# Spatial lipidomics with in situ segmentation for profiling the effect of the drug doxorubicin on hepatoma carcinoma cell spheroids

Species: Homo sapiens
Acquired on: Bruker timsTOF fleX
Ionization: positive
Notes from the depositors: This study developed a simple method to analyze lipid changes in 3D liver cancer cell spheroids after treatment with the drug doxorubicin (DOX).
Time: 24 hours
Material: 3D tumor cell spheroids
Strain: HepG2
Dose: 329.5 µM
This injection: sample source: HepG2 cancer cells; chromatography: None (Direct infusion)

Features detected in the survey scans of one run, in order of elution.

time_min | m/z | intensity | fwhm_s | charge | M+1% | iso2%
9.62 | 754.526 | 9.1e3 | 2 | 1 | 45 | -
9.62 | 808.573 | 8.7e3 | 2 | 1 | 46 | -
9.62 | 780.542 | 5.8e3 | 1 | 1 | 47 | -
9.62 | 786.591 | 1.4e4 | 1 | 1 | 43 | 24
9.63 | 496.716 | 1.8e4 | 0 | - | - | -
9.63 | 382.821 | 1.6e4 | 0 | - | - | -
9.63 | 381.813 | 1.2e4 | 0 | - | - | -
9.63 | 495.708 | 7.4e3 | 0 | - | - | -
9.63 | 457.014 | 4.6e3 | 0 | - | - | -
9.63 | 246.806 | 3.7e3 | 0 | - | - | -
9.63 | 273.036 | 1.9e4 | 1 | 1 | 16 | 2
9.63 | 782.558 | 1.5e4 | 1 | 1 | 48 | -
9.63 | 706.529 | 5.0e3 | 1 | 1 | 41 | -
9.63 | 734.556 | 4.2e3 | 1 | 1 | 30 | 8
9.63 | 810.588 | 3.9e3 | 1 | 1 | 45 | -
9.65 | 273.036 | 1.3e4 | 0 | 1 | 17 | -
9.65 | 395.111 | 5.3e3 | 1 | 1 | 15 | 3
9.66 | 732.545 | 1.4e4 | 0 | 1 | 42 | -
9.66 | 754.526 | 8.4e3 | 1 | 1 | 46 | -
9.66 | 780.542 | 5.1e3 | 1 | 1 | 40 | -
9.66 | 809.577 | 3.7e3 | 0 | - | - | -
9.67 | 758.561 | 1.0e4 | 2 | 1 | 48 | -
9.67 | 760.575 | 1.7e4 | 2 | - | - | -
9.67 | 786.591 | 1.5e4 | 1 | 1 | 49 | -
9.67 | 808.573 | 7.5e3 | 1 | - | - | -
9.68 | 761.580 | 7.6e3 | 1 | 1 | 28 | -
9.68 | 433.234 | 3.8e3 | 1 | - | - | -
9.69 | 361.967 | 1.0e4 | 1 | 1 | 36 | 7
9.69 | 357.973 | 6.6e3 | 0 | 1 | 27 | 16
9.69 | 247.085 | 5.2e3 | 0 | 1 | 18 | -
9.69 | 375.983 | 3.9e3 | 0 | 1 | 26 | 7
9.69 | 395.111 | 6.9e3 | 1 | 1 | 15 | -
9.69 | 527.152 | 4.3e3 | 1 | 1 | 23 | 8
9.69 | 261.084 | 4.1e3 | 1 | 1 | 12 | -
9.71 | 273.036 | 1.4e4 | 1 | 1 | 16 | -
9.73 | 786.591 | 4.8e3 | 2 | - | - | -
9.73 | 758.560 | 4.7e3 | 2 | - | - | -
9.74 | 273.036 | 6.2e3 | 0 | 1 | 17 | -
9.76 | 808.573 | 5.5e3 | 1 | - | - | -
9.76 | 273.036 | 6.5e3 | 1 | 1 | 19 | -
